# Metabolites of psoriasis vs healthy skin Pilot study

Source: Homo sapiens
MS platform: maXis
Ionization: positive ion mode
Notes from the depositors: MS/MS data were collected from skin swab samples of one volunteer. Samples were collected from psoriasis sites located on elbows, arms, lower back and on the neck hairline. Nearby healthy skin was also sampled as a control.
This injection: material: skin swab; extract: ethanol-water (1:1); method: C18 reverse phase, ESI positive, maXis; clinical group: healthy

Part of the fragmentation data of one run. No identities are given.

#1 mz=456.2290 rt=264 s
• 456.226|100
• 421.233|10
• 299.104|9
• 267.121|31
• 245.140|22
• 239.125|18
• 211.094|23
• 140.100|10
• 137.060|9
• 121.030|9

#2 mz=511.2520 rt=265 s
• 511.253|100
• 509.283|41
• 494.293|43
• 235.129|60
• 199.152|45
• 195.124|41
• 191.114|41
• 183.105|40
• 158.086|40
• 95.057|40

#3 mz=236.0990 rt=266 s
• 227.064|88
• 221.085|47
• 219.186|58
• 218.144|100
• 172.955|52
• 165.025|45
• 159.070|52
• 125.094|51
• 98.103|51
• 85.066|52

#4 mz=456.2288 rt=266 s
• 456.232|42
• 353.205|19
• 267.119|27
• 240.127|24
• 239.164|17
• 239.126|100
• 211.089|20
• 197.763|17
• 127.072|16
• 123.119|16

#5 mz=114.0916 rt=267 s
• 114.092|100
• 97.097|17

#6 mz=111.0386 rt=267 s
• 108.017|33
• 105.012|43
• 100.098|38
• 100.032|46
• 99.010|24
• 96.122|15
• 88.022|100
• 86.007|49

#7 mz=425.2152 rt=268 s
• 397.767|82
• 323.155|87
• 315.214|79
• 277.136|94
• 167.105|89
• 141.131|85
• 140.070|93
• 131.072|100
• 123.094|93
• 111.078|94

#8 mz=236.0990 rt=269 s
• 236.098|100
• 231.047|26
• 227.061|32
• 215.137|30
• 179.068|33
• 177.164|25
• 161.024|24
• 149.109|26
• 125.094|24
• 97.109|30

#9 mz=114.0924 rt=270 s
• 114.090|100
• 106.886|5
• 106.246|12
• 79.835|11

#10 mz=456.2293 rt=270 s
• 456.225|100
• 421.264|48
• 419.240|48
• 367.157|44
• 285.148|51
• 210.079|44
• 163.003|49
• 157.081|45
• 127.111|56
• 118.102|50

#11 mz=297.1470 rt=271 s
• 281.154|16
• 263.164|34
• 263.122|15
• 210.119|29
• 191.106|25
• 185.120|14
• 134.068|15
• 133.063|16
• 108.057|16
• 107.050|100

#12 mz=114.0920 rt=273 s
• 114.092|100
• 99.027|15

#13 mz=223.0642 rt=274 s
• 223.064|100
• 210.988|9
• 209.009|41
• 208.033|12
• 207.031|16
• 191.996|11
• 191.009|10
• 189.022|11
• 165.096|9
• 95.051|8

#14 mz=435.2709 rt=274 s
• 435.274|100
• 433.252|90
• 416.512|56
• 291.121|56
• 261.133|60
• 230.145|58
• 205.081|64
• 193.047|61
• 167.110|60
• 109.099|53

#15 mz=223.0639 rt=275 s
• 223.065|100
• 210.033|28
• 209.010|53
• 202.091|34
• 194.991|28
• 184.105|30
• 180.105|39
• 179.109|30
• 177.053|32
• 169.046|26

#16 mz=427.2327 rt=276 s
• 427.233|100
• 425.209|24
• 411.226|23
• 351.206|22
• 279.124|28
• 226.121|23
• 223.097|23
• 209.124|22
• 207.133|28
• 149.095|25

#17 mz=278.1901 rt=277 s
• 278.188|73
• 261.214|60
• 233.149|44
• 204.095|42
• 193.101|58
• 191.086|59
• 179.098|46
• 167.107|66
• 117.077|42
• 91.050|100

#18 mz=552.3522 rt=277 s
• 552.347|100
• 549.317|56
• 519.289|40
• 325.034|40
• 311.148|40
• 202.100|44
• 186.139|49
• 163.072|41
• 153.083|37
• 109.063|39

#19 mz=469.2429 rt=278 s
• 469.243|100
• 467.258|32
• 457.202|23
• 451.266|25
• 305.186|24
• 259.148|23
• 255.161|25
• 249.109|22
• 165.091|32
• 143.107|23

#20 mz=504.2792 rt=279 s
• 467.301|93
• 343.190|72
• 317.164|70
• 299.153|61
• 275.054|55
• 251.137|57
• 227.140|100
• 223.133|63
• 161.100|58
• 106.911|61

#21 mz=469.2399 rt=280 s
• 469.241|100
• 467.283|47
• 467.248|90
• 361.254|51
• 298.136|49
• 261.117|54
• 227.106|65
• 184.089|59
• 147.128|49
• 123.119|48

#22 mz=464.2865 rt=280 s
• 449.330|58
• 429.242|82
• 427.229|73
• 363.183|100
• 245.134|63
• 241.077|54
• 139.112|61
• 139.077|57
• 133.068|83
• 125.096|55

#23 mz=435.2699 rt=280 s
• 435.275|100
• 292.088|34
• 213.156|40
• 199.152|46
• 195.036|35
• 191.182|34
• 181.120|36
• 171.104|57
• 163.039|36
• 144.113|30

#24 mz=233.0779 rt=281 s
• 233.078|100
• 217.107|25
• 148.000|33
• 135.073|21
• 97.060|32

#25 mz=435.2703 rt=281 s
• 435.274|100
• 433.254|58
• 433.199|87
• 417.204|51
• 245.141|54
• 238.123|58
• 229.145|82
• 227.129|61
• 203.142|61
• 199.146|58

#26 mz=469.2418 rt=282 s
• 469.241|100
• 415.261|32
• 380.179|31
• 306.222|23
• 275.176|24
• 204.097|25
• 181.123|23
• 169.088|28
• 163.074|24
• 125.062|33

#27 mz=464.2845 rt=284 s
• 445.243|54
• 284.185|51
• 245.137|56
• 238.132|52
• 227.128|92
• 211.098|50
• 203.124|53
• 149.059|100
• 149.032|52
• 101.057|73

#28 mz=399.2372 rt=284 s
• 399.239|35
• 382.229|37
• 365.197|34
• 364.256|34
• 335.179|34
• 258.170|39
• 229.078|40
• 211.132|100
• 118.082|37
• 114.065|33

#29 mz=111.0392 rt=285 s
• 100.032|86
• 99.010|100
• 97.103|53
• 79.020|50

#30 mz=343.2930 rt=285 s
• 343.297|24
• 261.092|5
• 241.236|19
• 240.233|100
• 213.136|6
• 209.118|10
• 208.147|5
• 188.075|7
• 184.213|7
• 183.173|6

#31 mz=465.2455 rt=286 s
• 465.249|91
• 463.227|100
• 446.170|55
• 345.204|52
• 321.232|55
• 317.137|52
• 211.098|67
• 207.102|52
• 191.105|52
• 175.111|54

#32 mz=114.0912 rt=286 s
• 114.091|100
• 96.079|7

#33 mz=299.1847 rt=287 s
• 299.182|100
• 250.939|27
• 235.123|27
• 233.024|30
• 228.122|26
• 227.153|30
• 182.101|26
• 175.106|24
• 170.945|29
• 165.127|23

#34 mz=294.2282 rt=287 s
• 235.129|18
• 234.136|33
• 226.947|21
• 214.992|26
• 208.139|25
• 193.122|31
• 171.137|100
• 166.055|27
• 125.032|25
• 97.062|21

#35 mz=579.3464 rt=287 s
• 579.354|100
• 577.329|90
• 519.336|38
• 477.290|35
• 428.655|35
• 351.182|33
• 259.113|34
• 231.123|34
• 189.120|66
• 86.099|34

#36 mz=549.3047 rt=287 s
• 532.777|100
• 511.348|81
• 435.245|80
• 255.141|80
• 220.099|91
• 173.133|79
• 133.123|90
• 115.960|94
• 94.075|79
• 83.050|80

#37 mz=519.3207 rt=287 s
• 519.326|100
• 517.315|78
• 498.492|60
• 359.254|52
• 359.211|69
• 299.923|43
• 251.134|44
• 227.112|48
• 116.153|54
• 91.059|42

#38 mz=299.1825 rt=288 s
• 299.183|100
• 293.176|32
• 292.904|27
• 282.225|31
• 279.160|32
• 268.135|29
• 169.087|27
• 157.088|31
• 155.143|30
• 147.116|45

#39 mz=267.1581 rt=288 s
• 249.006|59
• 248.100|50
• 223.133|100
• 221.162|52
• 211.150|50
• 208.104|53
• 191.105|50
• 165.063|52
• 141.093|50
• 123.083|55

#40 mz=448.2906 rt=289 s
• 448.295|52
• 414.255|63
• 413.251|100
• 364.173|51
• 278.152|53
• 259.072|50
• 251.090|49
• 245.139|83
• 227.130|58
• 189.099|56

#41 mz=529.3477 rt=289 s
• 529.352|100
• 510.324|25
• 349.201|22
• 345.172|26
• 249.188|19
• 245.181|21
• 217.142|38
• 207.140|21
• 183.101|20
• 175.113|23

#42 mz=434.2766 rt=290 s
• 400.242|40
• 399.233|100
• 353.243|32
• 348.154|39
• 321.180|32
• 279.234|31
• 249.084|37
• 246.144|53
• 227.125|86
• 97.105|39

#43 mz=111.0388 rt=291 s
• 99.013|60
• 97.030|29
• 96.007|59
• 90.005|68
• 88.025|100
• 87.002|47

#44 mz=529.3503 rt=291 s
• 511.668|95
• 494.285|100
• 473.194|85
• 449.233|80
• 416.165|82
• 336.199|80
• 330.161|89
• 225.046|92
• 143.108|84
• 91.055|82

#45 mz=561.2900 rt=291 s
• 543.275|55
• 427.235|39
• 401.217|100
• 387.205|53
• 373.188|52
• 293.207|56
• 227.131|51
• 179.140|38
• 144.112|47
• 143.074|37

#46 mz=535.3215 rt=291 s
• 535.322|100
• 533.261|56
• 311.199|49
• 301.192|48
• 293.173|50
• 292.179|52
• 235.135|44
• 230.259|46
• 155.109|52
• 109.070|47

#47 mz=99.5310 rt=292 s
• 99.532|100
• 88.022|39

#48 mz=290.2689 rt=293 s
• 290.267|100
• 273.184|25
• 263.119|30
• 242.100|25
• 232.006|25
• 188.115|23
• 175.040|29
• 119.085|22
• 117.071|22
• 102.058|22

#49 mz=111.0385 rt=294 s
• 108.532|23
• 98.512|100
• 96.005|54

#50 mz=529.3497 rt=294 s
• 529.348|100
• 481.297|17
• 391.192|25
• 348.184|17
• 294.331|17
• 225.144|17
• 151.143|23
• 141.094|30
• 125.056|24
• 109.103|17

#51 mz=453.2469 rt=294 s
• 453.243|100
• 451.396|12
• 451.303|23
• 359.826|12
• 230.147|12
• 228.128|12
• 154.987|12
• 137.137|15
• 125.101|15
• 83.048|23

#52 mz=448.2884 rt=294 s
• 429.180|32
• 413.253|100
• 384.151|29
• 383.212|33
• 246.178|32
• 245.139|42
• 227.128|71
• 133.065|45
• 126.099|30
• 124.093|35

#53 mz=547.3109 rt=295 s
• 529.303|100
• 527.326|66
• 513.279|62
• 411.276|72
• 387.213|68
• 341.193|58
• 227.127|67
• 201.112|76
• 199.092|76
• 143.071|77

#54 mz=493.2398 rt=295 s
• 493.245|100
• 417.224|25
• 398.211|22
• 282.285|21
• 229.159|26
• 203.107|29
• 166.140|25
• 151.111|22
• 151.075|22
• 133.097|21

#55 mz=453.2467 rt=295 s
• 453.247|100
• 451.242|42
• 432.169|37
• 419.289|44
• 339.081|35
• 319.708|42
• 309.169|56
• 223.094|37
• 201.098|46
• 179.127|45

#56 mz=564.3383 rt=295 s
• 561.842|48
• 561.309|51
• 529.296|95
• 401.259|48
• 385.313|49
• 373.230|73
• 369.212|64
• 359.208|100
• 228.035|47
• 183.100|52

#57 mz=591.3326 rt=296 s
• 589.332|70
• 421.139|60
• 417.261|71
• 399.231|58
• 308.145|100
• 304.121|66
• 187.113|66
• 178.107|66
• 171.101|66
• 110.927|59

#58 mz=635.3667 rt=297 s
• 633.311|100
• 583.035|75
• 461.159|57
• 337.169|69
• 267.052|67
• 265.142|56
• 245.147|56
• 227.132|95
• 215.146|65
• 177.050|60

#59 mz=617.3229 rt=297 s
• 579.316|63
• 563.280|67
• 429.217|100
• 420.255|63
• 411.197|98
• 265.184|61
• 245.134|61
• 171.104|74
• 148.104|60
• 131.085|60

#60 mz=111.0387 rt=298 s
• 100.028|100
• 99.011|77
• 97.027|68
• 93.068|59
• 88.021|53

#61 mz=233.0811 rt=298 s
• 233.078|100
• 227.106|11
• 217.099|19
• 198.129|36
• 161.055|21
• 157.098|16
• 134.008|33
• 105.034|34

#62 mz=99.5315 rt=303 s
• 99.528|71
• 97.027|54
• 90.526|100

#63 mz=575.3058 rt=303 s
• 557.299|100
• 540.297|75
• 539.286|84
• 415.233|80
• 387.206|80
• 245.140|80
• 227.129|79
• 189.115|78
• 171.100|94
• 76.055|70

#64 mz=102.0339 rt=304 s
• 97.031|78
• 88.023|75
• 79.018|100

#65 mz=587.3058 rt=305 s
• 570.300|86
• 569.302|100
• 413.227|76
• 396.210|72
• 317.232|86
• 297.155|77
• 245.190|71
• 165.132|87
• 135.115|71
• 95.088|73

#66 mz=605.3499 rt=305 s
• 603.384|78
• 603.339|100
• 602.328|59
• 587.312|74
• 555.360|64
• 445.236|72
• 374.238|65
• 263.174|61
• 245.145|87
• 173.133|69

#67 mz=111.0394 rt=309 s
• 99.015|100
• 88.021|20
• 87.002|67

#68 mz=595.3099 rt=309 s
• 595.312|100
• 593.339|20
• 592.341|17
• 551.323|13
• 409.216|35
• 338.072|14
• 221.156|18
• 209.083|15
• 183.113|13
• 111.080|16

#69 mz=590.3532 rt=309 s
• 582.340|51
• 573.321|60
• 555.325|76
• 431.145|46
• 413.218|62
• 385.217|65
• 369.229|49
• 294.226|48
• 227.125|100
• 143.112|40

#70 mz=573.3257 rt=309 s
• 571.335|78
• 557.314|94
• 555.320|92
• 413.209|100
• 369.236|76
• 305.211|72
• 245.139|83
• 227.133|91
• 189.112|98
• 93.094|68

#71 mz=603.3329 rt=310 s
• 435.282|65
• 433.190|56
• 386.172|57
• 351.217|69
• 309.166|55
• 293.180|54
• 195.108|65
• 133.085|100
• 125.100|86
• 83.048|61

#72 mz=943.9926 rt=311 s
• 943.990|100
• 941.512|37
• 911.508|50
• 823.167|40
• 531.264|40
• 443.186|35
• 330.111|38
• 247.065|35
• 212.104|40
• 151.082|45

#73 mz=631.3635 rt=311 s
• 629.331|93
• 415.235|58
• 401.216|51
• 399.238|62
• 390.258|49
• 335.183|51
• 259.097|51
• 236.145|50
• 227.129|100
• 172.104|84

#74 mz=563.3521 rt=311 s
• 561.340|86
• 529.332|52
• 387.235|64
• 359.245|51
• 351.211|76
• 245.141|52
• 227.130|59
• 189.111|100
• 177.781|51
• 125.098|84

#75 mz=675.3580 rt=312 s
• 675.351|100
• 673.459|85
• 673.372|100
• 672.398|83
• 657.430|90
• 655.411|77
• 639.383|80
• 336.210|82
• 265.103|77
• 209.078|76

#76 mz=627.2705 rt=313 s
• 627.271|100
• 625.310|67
• 485.266|55
• 482.716|57
• 227.127|90
• 195.105|52
• 167.072|52
• 140.067|55
• 138.105|62
• 100.044|57

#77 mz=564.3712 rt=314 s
• 562.360|100
• 561.344|79
• 425.176|61
• 349.193|61
• 319.904|70
• 305.165|69
• 293.208|65
• 271.115|59
• 227.128|63
• 217.192|58

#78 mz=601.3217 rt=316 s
• 599.328|40
• 584.324|67
• 583.313|100
• 567.374|27
• 415.238|46
• 413.215|91
• 397.227|70
• 261.127|29
• 227.127|80
• 171.101|33

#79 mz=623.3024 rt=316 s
• 623.302|100
• 621.364|19
• 576.277|13
• 545.165|14
• 437.214|15
• 435.195|17
• 227.129|32
• 157.091|13
• 123.121|17
• 103.073|13

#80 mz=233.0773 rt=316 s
• 233.078|100
• 218.748|28
• 217.104|56
• 209.066|41
• 198.115|42
• 197.204|16
• 177.023|62
• 137.093|40

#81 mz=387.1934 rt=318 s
• 387.190|77
• 332.137|50
• 302.104|62
• 273.175|53
• 233.110|53
• 231.084|50
• 200.197|61
• 175.011|100
• 133.098|49
• 93.073|62

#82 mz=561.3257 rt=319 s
• 559.375|100
• 559.317|69
• 543.322|98
• 441.238|73
• 375.165|65
• 289.190|86
• 216.159|69
• 137.102|64
• 129.090|65
• 126.103|68

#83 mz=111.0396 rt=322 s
• 99.017|42
• 92.949|61
• 87.005|62
• 79.015|37
• 74.977|100

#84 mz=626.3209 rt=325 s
• 626.325|100
• 590.412|25
• 568.833|23
• 439.227|23
• 437.219|87
• 299.180|24
• 227.131|35
• 211.094|57
• 193.127|23
• 185.104|23

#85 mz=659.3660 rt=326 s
• 623.348|74
• 481.311|48
• 471.261|55
• 453.243|45
• 398.227|41
• 321.185|41
• 261.133|40
• 227.128|100
• 189.107|41
• 137.100|40

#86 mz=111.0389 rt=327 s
• 105.017|100
• 88.022|87
• 87.006|69

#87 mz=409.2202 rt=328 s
• 409.220|100
• 381.254|22
• 373.115|21
• 260.982|21
• 255.180|20
• 227.169|23
• 192.107|21
• 127.076|20
• 111.103|21
• 109.099|21

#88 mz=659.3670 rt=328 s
• 598.171|46
• 469.339|58
• 443.272|64
• 321.208|59
• 318.298|100
• 227.132|61
• 213.113|52
• 207.096|51
• 171.127|57
• 111.114|51

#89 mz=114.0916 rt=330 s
• 114.091|100
• 111.455|20

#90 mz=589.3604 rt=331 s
• 587.303|79
• 553.335|55
• 411.251|51
• 387.238|70
• 383.236|53
• 293.208|61
• 245.137|62
• 241.138|62
• 189.110|100
• 139.119|49

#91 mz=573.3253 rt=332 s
• 571.375|66
• 570.397|58
• 557.364|89
• 555.341|52
• 383.236|65
• 357.282|53
• 245.146|85
• 227.129|100
• 171.103|95
• 83.023|52

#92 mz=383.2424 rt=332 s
• 383.242|100
• 380.358|50
• 367.279|49
• 354.189|55
• 333.166|70
• 319.147|61
• 235.126|53
• 197.014|50
• 109.059|50
• 99.042|57

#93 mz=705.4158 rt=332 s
• 705.416|75
• 703.395|100
• 691.448|50
• 658.300|62
• 651.398|58
• 567.355|47
• 519.264|59
• 177.060|47
• 168.111|59
• 128.114|48

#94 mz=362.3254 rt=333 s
• 362.324|100
• 344.316|49
• 309.304|35
• 308.293|43
• 237.228|27
• 205.042|28
• 135.117|44
• 102.058|35
• 100.092|33
• 99.050|28

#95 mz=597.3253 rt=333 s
• 597.332|67
• 595.363|26
• 595.313|100
• 394.013|34
• 364.112|27
• 311.207|32
• 293.197|28
• 240.097|28
• 237.145|29
• 171.125|33

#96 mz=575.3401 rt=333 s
• 575.340|89
• 573.346|81
• 557.332|69
• 385.217|60
• 351.258|72
• 293.212|90
• 227.130|100
• 189.126|83
• 171.105|73
• 140.069|65

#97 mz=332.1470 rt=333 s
• 326.196|4
• 316.160|4
• 225.186|4
• 181.134|4
• 150.065|11
• 149.084|7
• 149.060|100
• 144.177|3
• 105.035|12
• 76.973|3

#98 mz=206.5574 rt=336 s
• 204.050|10
• 195.077|13
• 195.048|46
• 191.135|12
• 184.002|10
• 176.999|12
• 160.992|18
• 118.998|14
• 106.036|20
• 105.034|100

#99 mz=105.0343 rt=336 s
• 105.033|100
• 95.049|11
• 81.033|9

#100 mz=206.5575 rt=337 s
• 204.055|100
• 197.012|21
• 195.048|81
• 186.052|28
• 182.995|25
• 168.994|42
• 135.057|24
• 125.981|24
• 106.039|36
• 105.036|90
